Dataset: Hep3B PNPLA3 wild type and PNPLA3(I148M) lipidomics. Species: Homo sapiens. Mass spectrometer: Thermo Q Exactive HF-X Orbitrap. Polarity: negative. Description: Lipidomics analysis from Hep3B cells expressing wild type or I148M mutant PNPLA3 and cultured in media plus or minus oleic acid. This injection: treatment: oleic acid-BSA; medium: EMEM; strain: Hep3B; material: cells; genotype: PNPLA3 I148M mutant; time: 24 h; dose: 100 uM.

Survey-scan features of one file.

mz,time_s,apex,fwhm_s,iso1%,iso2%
914.6861,1038,4.2e5,17,61,21
859.6913,1040,1.2e7,15,53,16
927.6787,1040,1.2e6,15,61,18
1011.8711,1040,1.2e6,7,74,27
1079.8583,1040,9.1e5,7,66,29
799.6677,1040,4.2e5,15,54,-
995.6659,1040,3.6e5,15,65,-
1208.8249,1043,1.6e6,5,66,29
664.6251,1044,3.5e5,5,57,-
680.6199,1045,2.4e6,6,47,11
748.6074,1045,1.9e6,6,49,12
1310.1205,1049,4.1e5,6,99,45
678.6408,1055,9.5e5,5,49,12
814.6349,1058,3.6e5,6,52,18
720.6515,1060,2.0e6,5,50,15
788.6392,1061,1.5e6,5,50,15
652.6253,1063,4.6e5,5,45,11
720.6132,1063,3.5e5,5,42,12
746.6130,1069,4.7e5,14,-,-
1037.7794,1070,1.4e6,6,68,22
694.6357,1073,1.2e7,5,51,13
762.6235,1073,7.4e6,5,49,14
678.6407,1073,1.5e6,6,43,11
711.6261,1073,7.3e5,7,50,-
648.6300,1073,5.8e5,5,48,12
808.6133,1073,4.8e5,6,62,23
873.7074,1073,3.4e5,18,52,16
684.6069,1074,1.4e6,5,47,32
828.6494,1084,2.7e6,7,50,15
1395.9322,1099,6.9e5,9,85,42
1421.9483,1105,1.1e6,8,87,45
887.7225,1108,4.0e5,22,57,20
1447.9637,1112,7.9e5,9,87,-
680.6563,1115,6.9e5,5,53,13
722.6671,1120,7.0e5,5,50,13
1397.9476,1124,1.1e6,10,80,38
1423.9635,1129,2.3e6,9,92,41
1473.9763,1129,3.9e5,12,86,-
1445.9452,1129,3.9e5,10,88,-
1449.9789,1134,1.9e6,10,92,44
746.6133,1135,6.4e5,137,-,-
1399.9627,1148,7.2e5,11,90,39
1447.9609,1151,4.0e5,11,94,-
1425.9788,1152,2.1e6,11,86,41
1473.9760,1155,4.0e5,11,92,95
1451.9943,1156,2.3e6,11,88,44
520.9097,1166,1.3e6,10,7,2
1427.9945,1175,1.7e6,12,81,37
228.9054,1175,5.4e5,126,-,-
527.4665,1175,4.4e5,92,-,-
1475.9919,1177,3.7e5,11,83,76
1454.0098,1177,1.9e6,12,89,43
378.9182,1185,3.4e5,35,-,-
310.9309,1187,4.0e5,36,-,-
384.9351,1190,3.1e6,19,7,-
368.9613,1190,5.0e5,17,-,-
452.9225,1190,3.6e5,20,10,-
520.9097,1191,1.8e6,15,9,3
975.7656,1197,5.6e5,4,65,24
1430.0097,1197,4.9e5,11,88,41
1456.0258,1199,2.0e6,11,86,44
271.0159,1199,1.1e6,38,6,-
248.9601,1200,3.8e7,36,5,1
226.9780,1200,1.9e6,57,-,-
232.9862,1200,5.0e5,38,-,-
329.0325,1201,4.3e5,155,-,-
520.9098,1204,1.6e6,8,9,3
264.9342,1208,7.3e5,9,-,-
951.7656,1208,4.2e5,6,81,27
901.7502,1214,2.5e6,5,64,22
875.7348,1214,5.9e5,6,57,19
927.7661,1218,9.1e5,5,66,19
248.9601,1221,3.9e7,22,-,-
384.9352,1225,2.8e6,19,7,-
249.9635,1225,1.8e6,22,19,-
520.9098,1225,1.5e6,8,-,-
316.9477,1225,1.1e6,25,-,-
368.9614,1225,4.3e5,19,7,-
452.9225,1225,3.5e5,20,-,-
248.9720,1232,4.8e5,22,-,-
1005.8129,1234,3.7e5,6,78,27
953.7812,1240,5.9e5,5,65,-
929.7818,1242,6.7e6,5,63,21
903.7661,1244,2.3e6,5,59,20
264.9342,1249,7.6e5,17,6,-
310.9309,1249,3.6e5,22,-,-
248.9601,1249,4.0e7,21,4,-
250.9642,1256,3.5e5,21,-,-
384.9352,1261,3.3e6,19,7,-
520.9098,1262,2.7e6,12,-,-
368.9613,1262,6.1e5,18,8,-
452.9225,1262,4.1e5,19,-,-
957.8127,1268,2.2e6,4,65,24
931.7974,1271,9.5e5,5,65,23
316.9477,1276,1.1e6,40,-,-
520.9099,1285,2.3e6,13,9,-
212.9104,1286,4.0e5,59,-,-
368.9614,1289,4.9e5,16,-,-
985.8441,1292,4.0e5,4,66,24
384.9352,1297,3.6e6,10,7,2
520.9098,1298,2.9e6,7,10,-
368.9613,1298,6.5e5,8,7,-
329.0324,1299,4.4e5,11,-,-
527.4668,1300,3.7e5,30,-,-
202.9284,1315,3.8e5,79,-,-
264.9343,1316,4.3e5,16,5,12
248.9601,1316,2.8e7,15,5,1
384.9352,1317,3.5e6,22,7,2
520.9098,1317,2.5e6,20,9,3
368.9614,1317,5.1e5,21,8,-
271.0159,1317,4.0e5,189,-,-
228.9054,1319,4.7e5,192,-,-
813.5977,1331,5.4e5,11,49,15
797.6026,1331,3.5e5,9,56,-
467.4467,1335,3.5e5,173,-,-
329.0325,1347,4.2e5,188,7,-
725.6417,1396,5.5e5,192,-,-
745.6104,1401,2.1e6,192,-,-
453.4312,1401,3.6e5,168,-,-
729.6155,1402,1.9e6,180,49,13
481.4625,1402,4.3e5,48,33,-
527.4669,1405,4.6e5,164,-,-
499.4355,1441,3.4e5,187,-,-
859.5875,1454,4.2e5,97,-,-
798.6059,1455,4.0e5,97,29,-
746.6136,1461,1.1e6,192,-,-
813.5978,1473,9.9e5,97,55,-
226.9781,1475,9.1e5,164,-,-
555.4988,1487,3.5e5,164,-,-
797.6026,1488,7.2e5,98,-,-
212.9104,1493,4.7e5,194,-,-
231.9313,1500,8.9e5,263,-,-
588.8976,1501,5.1e5,4,8,4
316.9477,1502,2.2e6,5,5,3
452.9226,1502,8.6e5,4,7,-
332.9218,1502,4.3e5,5,-,-
400.9091,1502,3.9e5,5,-,-
226.9657,1503,1.1e6,5,12,14
310.9310,1503,6.7e5,5,5,3
294.9532,1503,6.2e5,5,18,15
362.9410,1503,5.2e5,5,16,12
378.9182,1503,5.1e5,5,5,-
264.9344,1503,4.1e5,5,-,-
242.9434,1504,1.1e6,6,6,2
304.9140,1511,6.4e5,15,-,-
210.8836,1513,5.4e5,17,3,72
231.9314,1597,6.7e5,6,-,-
231.9314,1607,5.9e5,6,-,-
